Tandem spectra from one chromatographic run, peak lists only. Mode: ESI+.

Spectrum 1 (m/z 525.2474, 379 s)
133.0840:33 163.0307:33 177.1151:33 189.0418:50 195.0605:33 211.2066:57 221.1335:44 223.1327:68 224.1372:51 225.1530:67 226.1571:35 227.2009:97 233.0688:35 243.1188:57 243.1625:185 244.1614:47 250.1481:33 253.2099:33 255.2334:121 256.2294:36 257.1360:35 261.1716:182 262.1789:65 269.1755:82 270.8900:35 279.1814:57 283.1626:36 287.1879:140 295.1705:40 331.2136:60 332.2172:47 357.2337:37 375.2400:40 445.2911:254 446.2885:99 525.2403:999

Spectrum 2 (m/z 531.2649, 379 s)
109.1006:46 133.0887:48 142.9375:134 195.0621:58 211.1989:48 212.7749:46 227.1984:42 241.1123:42 243.1169:38 247.1510:42 255.2300:104 262.1656:46 263.1517:48 291.1915:32 309.1558:38 316.1903:42 321.9362:40 340.1807:42 352.6803:40 407.3348:158 408.3416:38 427.3047:58 449.3025:30 451.3029:94 452.3267:40 452.3947:655 453.3954:76 454.3929:40 497.1606:38 528.2346:38 529.2338:46 529.3089:34 529.6223:48 529.6635:72 531.2574:999

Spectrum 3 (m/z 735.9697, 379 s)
95.0522:34 122.0676:46 129.0523:38 132.0792:34 133.0860:56 137.0606:37 144.0820:34 177.1127:64 179.0991:38 233.9486:37 240.1593:34 255.2316:999 256.2362:243 261.1237:37 265.1356:34 277.1097:34 306.1589:34 375.1982:56 387.1621:41 393.2179:53 437.2308:59 519.2191:37 542.3256:36 559.3878:37 584.3438:36 632.8264:38 696.4362:44 724.9745:98 725.4555:58 726.4706:36 727.4430:72 727.9433:124 732.4900:36 733.4815:773 733.9844:377 735.9603:817

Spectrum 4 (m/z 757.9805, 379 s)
133.0856:113 166.0940:28 171.1392:51 177.1106:86 193.1852:42 197.1207:27 217.1047:45 221.1410:39 233.1434:35 255.2327:999 256.2334:227 287.1467:33 349.1850:28 393.2127:27 429.3143:35 437.2310:30 456.7631:28 479.2447:41 481.2564:42 515.3529:33 549.2788:28 684.0258:26 707.9739:30 739.4593:26 741.3818:28 746.9791:104 747.4798:70 749.4739:56 749.9601:68 754.4645:25 755.3457:44 755.4964:452 755.9957:363 757.9721:413

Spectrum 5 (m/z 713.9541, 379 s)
111.0425:57 133.0871:59 155.0955:36 171.1334:39 175.0908:57 177.1101:46 211.2117:63 255.1981:39 255.2316:999 256.2368:210 307.8603:37 331.1762:57 375.1916:51 437.2354:90 481.2633:85 531.2640:44 558.8818:44 559.3630:42 566.8248:37 663.4258:36 670.3879:37 702.9509:120 703.4572:96 705.4347:108 705.9290:61 706.4459:39 710.4941:36 710.9726:66 711.4676:403 711.9688:369

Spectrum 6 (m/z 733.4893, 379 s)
95.0852:42 109.0296:46 113.0586:44 133.0854:69 153.0817:46 171.1349:97 181.0868:41 211.2076:71 239.1190:46 255.2320:999 256.2335:224 257.2496:41 328.2343:42 331.1683:44 375.2013:51 419.2269:41 437.2275:41 471.3414:48 481.2645:71 515.3544:44 654.3929:42 691.8895:42 703.1734:41 723.9501:46 724.4464:41 724.9683:88 725.4753:113 725.6723:42 726.4491:41 727.4497:111 727.9418:62 731.2960:42 733.4828:821

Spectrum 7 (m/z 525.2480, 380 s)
145.0167:47 163.0277:23 177.1065:19 189.0448:44 190.0479:27 223.1370:31 225.1524:138 241.1481:55 242.1559:29 243.1625:122 244.1634:63 248.1335:20 251.0799:31 254.2241:23 255.2314:65 256.2344:20 259.1598:36 260.1623:27 261.1758:104 262.1750:34 269.1766:63 279.1839:26 287.1869:83 288.1978:24 301.2129:19 305.1973:26 313.2034:36 314.2080:28 331.2142:43 332.2197:25 375.2486:20 445.2919:206 446.2993:99 447.2997:24 449.3054:25 525.2402:999

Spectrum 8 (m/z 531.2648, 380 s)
104.9930:74 107.0071:68 131.0053:59 133.0865:102 142.9359:270 149.0086:59 171.1358:74 195.0634:62 213.0302:84 247.1591:50 254.2146:68 255.0743:59 255.2323:124 260.1650:102 319.2202:96 341.2634:59 363.2574:40 383.2721:78 407.3346:199 408.3438:199 411.3179:87 427.3113:96 449.3048:124 450.3168:43 451.2960:149 452.3169:68 452.3942:999 453.3938:335 454.3954:93 476.3140:65 477.5775:59 479.3736:74 512.9637:74 528.2430:87 529.2321:136 529.3082:47

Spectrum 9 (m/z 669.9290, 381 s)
109.1006:82 111.0446:128 113.0607:89 133.0849:197 155.0733:76 171.1378:118 195.1272:89 199.0959:79 200.0991:69 211.2052:79 239.1513:82 255.2318:937 256.2343:457 257.2308:89 287.1500:89 375.2007:79 416.2419:82 429.3176:92 437.2188:112 487.8116:85 554.2338:85 606.8710:82 612.7576:92 625.8638:76 628.3831:72 657.1270:76 658.9357:197 659.4409:266 659.9363:135 661.4064:233 661.9090:283 662.9344:69 666.9114:76 667.4440:644 667.9422:286 669.9206:999

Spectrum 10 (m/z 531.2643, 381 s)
119.0292:46 142.9416:63 151.0317:27 163.0259:26 186.9118:24 193.0637:29 227.2074:34 239.0919:26 239.1498:26 244.1286:36 245.1392:24 265.1712:28 275.1903:34 282.1599:32 319.2195:32 339.1548:27 359.1693:24 363.2442:23 383.2742:24 407.3329:109 408.3388:66 411.3124:38 412.3204:27 416.2744:32 427.3047:29 428.3235:22 449.3661:29 451.2981:83 452.3940:429 453.4034:69 454.3021:28 454.4020:28 512.9592:32 528.2504:24 529.2375:80 531.2586:999

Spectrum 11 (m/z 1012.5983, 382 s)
407.3389:20 424.3629:68 425.3668:36 429.3190:999 430.3223:211 431.3253:46 504.3185:38 505.3254:26 509.2747:166 510.2797:58 511.2775:21 531.2559:23

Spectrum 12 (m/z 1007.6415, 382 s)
133.0860:77 151.0957:23 169.1955:28 177.1140:34 239.1467:125 363.3072:21 407.3380:127 424.3621:358 425.3671:101 426.3643:21 429.3189:999 430.3199:93 504.3192:293 505.3239:60 506.3237:29 509.2742:187 510.2760:29 525.2340:39 927.6730:34 932.6307:24

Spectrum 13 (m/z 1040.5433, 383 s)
411.3084:57 429.3181:131 430.3243:88 431.3253:34 451.2996:45 461.2615:28 463.2665:21 509.2824:22 531.2573:999 532.2617:333 533.2586:128 534.2591:53 939.5786:32 1040.5288:217

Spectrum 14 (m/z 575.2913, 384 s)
107.0022:11 142.9371:32 175.0539:12 191.0357:11 193.0469:16 195.0606:17 221.0726:15 239.0875:26 243.1200:13 265.1040:24 283.1136:21 309.1331:22 319.2256:13 355.2048:15 363.2443:18 407.2807:14 411.3176:12 451.3064:12 451.3609:40 452.3815:25 455.3350:38 456.3446:12 471.3262:24 472.3269:13 473.3515:12 491.3128:22 495.3194:40 496.2253:15 496.3217:13 496.4212:363 497.3247:21 497.4233:102 498.4253:14 572.2672:20 573.2570:23 575.2842:999

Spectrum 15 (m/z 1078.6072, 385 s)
331.2139:27 429.3187:229 430.3239:49 445.2777:44 455.3346:71 473.3450:850 474.3487:318 475.3510:86 489.3090:123 490.3116:67 491.3275:26 495.3230:21 525.2382:29 531.2565:21 532.2529:41 553.2966:23 554.3034:25 555.2994:48 569.2696:144 570.2685:74 571.2670:49 572.2700:26 575.2834:999 576.2859:338 577.2906:123 977.6586:45 981.6125:146 982.6069:97 983.6119:47 984.6144:23 1058.6084:20

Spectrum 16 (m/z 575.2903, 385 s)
133.0837:9 142.9385:49 149.0133:16 151.0325:10 166.0861:11 177.1116:15 221.0714:10 221.1421:11 237.0695:14 239.0834:11 243.1261:11 259.1226:9 261.0913:9 265.0989:21 266.1024:11 275.1913:14 287.1469:18 287.2653:9 363.2474:18 383.2796:10 427.3038:19 451.3665:25 452.2867:10 452.3663:22 455.3316:49 471.3286:39 488.2283:9 493.3294:21 495.3246:46 495.3994:11 496.3348:14 496.4217:331 497.4260:63 572.2560:15 573.2620:46 575.2839:999

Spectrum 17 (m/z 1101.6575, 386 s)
133.0863:37 468.3901:123 469.3961:42 473.3448:999 474.3476:307 475.3478:54 553.3031:127 554.3088:56 575.2838:122 576.2873:30

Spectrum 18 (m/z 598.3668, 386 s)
105.9361:45 111.0445:45 159.9804:62 172.1201:74 172.1436:55 173.9980:57 192.0042:40 205.0109:50 240.1242:76 252.1233:47 254.1382:55 275.0482:102 301.2850:50 317.0886:52 373.2048:43 390.1955:47 412.2799:52 461.2622:47 473.3457:997 473.6833:45 474.3482:349 475.3574:107 503.0422:55 516.2980:40 517.3700:999 518.3718:351 520.2881:88 521.3246:159 522.2839:233 522.3718:50 523.2908:40 579.3701:50 592.8967:57 595.3816:183 595.5003:40 596.3913:130

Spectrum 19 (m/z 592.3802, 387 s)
133.0852:29 177.1100:36 301.2759:21 495.3900:422 496.3940:136 497.3933:25 512.4172:999 513.4184:262 514.4197:85 517.3724:54

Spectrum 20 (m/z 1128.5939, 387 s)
455.3321:54 473.3419:68 474.3455:94 476.3526:28 495.3252:30 505.2785:36 507.2823:21 571.2604:31 575.2857:999 576.2886:361 577.2852:165 578.2836:93 619.3057:65 1026.6544:20 1027.6392:37

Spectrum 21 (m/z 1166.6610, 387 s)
473.3456:37 517.3725:229 518.3763:148 519.3755:29 575.2874:42 597.3284:39 598.3309:21 613.2926:32 619.3115:999 620.3146:202 621.3137:57 622.3165:24

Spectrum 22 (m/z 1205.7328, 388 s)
512.4157:81 513.4186:28 517.3727:999 518.3748:257 519.3788:36 533.3381:36 597.3280:222 598.3304:59 613.2935:126 614.2975:41 615.2928:22 619.3115:509 620.3140:75 1108.7352:47

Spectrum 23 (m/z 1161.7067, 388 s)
133.0898:26 473.3467:117 474.3471:34 489.3079:42 512.4179:69 513.4196:53 517.3732:999 518.3766:227 519.3798:50 533.3416:86 534.3305:25 569.2688:91 570.2718:28 575.2793:40 592.3671:38 597.3251:211 598.3351:53 599.3296:26 613.2935:181 614.2985:74 615.2867:22 616.3105:22 619.3113:521 620.3112:87 1064.7112:85 1065.7145:21 1069.6627:32

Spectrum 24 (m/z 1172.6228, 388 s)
473.3442:22 499.3602:38 500.3609:26 517.3726:41 518.3658:34 533.3461:33 537.3232:25 575.2889:75 576.2858:44 577.2935:23 597.3347:30 613.2800:27 619.3097:999 620.0779:25 620.3137:491 621.3147:224 622.3157:89 623.3124:25 663.3339:21 1071.6760:30 1072.6689:20

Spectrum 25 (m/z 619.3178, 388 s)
133.0877:30 142.9375:21 151.0313:8 177.1118:15 193.0436:9 195.0611:32 199.9780:7 213.2162:7 221.0788:7 221.1390:10 237.0699:13 239.0871:20 243.1193:13 258.2429:7 265.1027:15 283.1122:12 287.1490:16 301.2753:11 302.2794:7 309.1265:7 319.2202:15 331.1809:8 371.2295:11 495.3358:8 495.3808:18 499.3608:95 500.3624:30 515.3546:23 537.3516:8 539.3469:16 539.4161:69 540.3528:7 540.4445:104 541.4480:33 617.2795:10 619.3102:999

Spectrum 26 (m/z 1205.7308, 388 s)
512.4155:56 513.4196:23 517.3718:999 518.3746:215 519.3769:39 533.3363:36 592.3710:24 597.3270:167 598.3298:42 599.3279:22 613.2932:128 614.2935:32 619.3092:475 620.3126:83 1108.7346:43 1109.7418:27 1113.6882:20

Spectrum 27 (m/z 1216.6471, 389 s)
619.3105:999 620.3139:304 621.3113:153 622.3119:48 663.3385:21 1216.6340:52

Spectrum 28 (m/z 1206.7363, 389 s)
512.4150:41 517.3718:999 518.3741:232 519.3765:48 533.3375:35 597.3273:150 598.3307:61 613.2935:177 614.2930:54 619.3115:740 620.3124:113 621.3124:38 1108.7322:39 1113.6862:24 1204.6525:24

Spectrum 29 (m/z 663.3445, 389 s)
142.9385:31 151.0333:12 195.0612:23 221.0719:8 237.0706:8 239.0861:36 241.1071:8 243.1200:9 265.1034:36 275.1957:9 283.1115:14 287.1471:15 309.1317:15 310.1326:8 363.2502:25 364.2481:11 455.3453:8 493.1429:8 495.1449:10 495.3265:9 499.3621:16 540.4426:16 543.3870:199 544.3901:63 545.3903:14 559.3798:13 561.3965:66 562.4003:93 563.4022:103 564.4033:18 583.3694:22 583.4368:28 584.4691:33 585.4756:17 659.3155:10 663.3366:999

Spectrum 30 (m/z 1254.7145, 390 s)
517.3691:37 518.3747:27 561.3962:336 562.4002:118 563.4009:57 619.3066:131 641.3515:70 642.3569:40 643.3492:21 657.3144:42 658.3198:23 663.3368:999 664.3403:334 665.3383:94 666.3365:20

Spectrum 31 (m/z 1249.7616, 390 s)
517.3720:112 518.3779:38 556.4385:54 561.3976:999 562.4015:234 563.4018:45 597.3309:27 613.2915:42 614.2927:21 619.3091:65 636.4000:26 641.3529:248 642.3557:89 643.3510:34 657.3179:168 658.3208:35 658.3820:44 660.3051:22 663.3362:446 664.3402:80

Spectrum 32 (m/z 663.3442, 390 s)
133.0856:19 142.9363:27 177.1122:31 195.0594:23 221.1379:14 237.0631:13 239.0878:18 240.0929:10 257.2464:17 265.1009:18 283.1113:17 287.1483:14 301.2727:13 309.1313:15 309.1905:16 363.2448:11 367.2819:9 415.2536:28 416.2532:13 455.3351:9 499.3613:12 543.3869:204 544.3873:40 545.3867:15 559.3867:16 561.3973:68 562.3998:76 563.4009:101 564.4008:26 583.3749:11 583.4407:100 584.4553:38 585.4661:16 660.3160:10 661.3195:10 663.3364:999

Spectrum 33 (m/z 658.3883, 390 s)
189.0429:28 233.0696:51 251.0801:32 561.3975:999 562.4008:268 563.4038:70 577.3707:37

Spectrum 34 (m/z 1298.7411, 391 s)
561.3962:194 562.4000:114 563.4056:45 641.3514:41 642.3553:24 657.3162:40 658.3253:22 663.3360:999 664.3383:262 665.3364:85 707.3611:57 708.3680:27

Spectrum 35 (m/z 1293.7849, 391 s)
539.4126:41 556.4398:59 557.4451:53 561.3984:999 562.3982:272 563.3984:48 605.4212:55 606.4247:21 636.3981:45 637.3940:44 638.4031:20 641.3522:243 642.3608:80 643.3540:43 657.3210:222 658.3255:54 658.3770:78 659.3241:26 659.3848:28 663.3344:500 664.3439:140 707.3564:41

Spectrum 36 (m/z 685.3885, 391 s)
561.3965:152 562.3984:65 583.4439:32 584.4429:40 585.4733:48 600.4689:47 601.4727:94 602.4739:36 603.4766:30 605.4244:999 606.4280:372 607.4280:99 608.4289:24

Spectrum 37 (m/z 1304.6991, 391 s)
561.3886:28 562.3937:27 663.3369:999 664.3398:259 665.3380:162 666.3344:26 707.3598:54 708.3625:45 709.3590:31

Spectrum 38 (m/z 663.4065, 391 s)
117.0901:48 133.0853:153 134.0895:27 142.9380:29 161.1168:39 169.1951:29 175.0928:28 177.1123:112 213.2179:39 221.1366:63 239.0860:59 257.2476:154 258.2513:27 265.1646:42 283.1752:31 301.2730:97 302.2787:26 309.1913:77 345.3022:26 353.2173:39 363.2455:31 371.2254:31 397.2363:29 415.2535:141 539.4164:48 540.4143:28 543.3841:171 544.3915:59 561.3936:87 562.4012:60 563.4046:59 564.4050:27 583.4405:999 584.4447:328 585.4526:64 661.3123:33

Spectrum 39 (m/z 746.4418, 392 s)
631.4389:37 645.4957:30 649.4500:999 650.4532:272 651.4569:75

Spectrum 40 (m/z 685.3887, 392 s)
561.3981:42 583.4398:39 584.4452:39 600.4676:43 601.4706:109 602.4733:59 605.4235:999 606.4254:354 607.4278:71

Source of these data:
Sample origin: Homo sapiens
MS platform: maXis
Study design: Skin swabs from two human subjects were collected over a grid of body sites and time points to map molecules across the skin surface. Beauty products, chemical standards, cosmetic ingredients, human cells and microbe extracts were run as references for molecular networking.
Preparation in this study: Skin swab extracts analysed by LC-MS/MS on a Bruker maXis qTOF; reference samples (standards, microbial cultures) run in the same way.
Material: skin swab
Data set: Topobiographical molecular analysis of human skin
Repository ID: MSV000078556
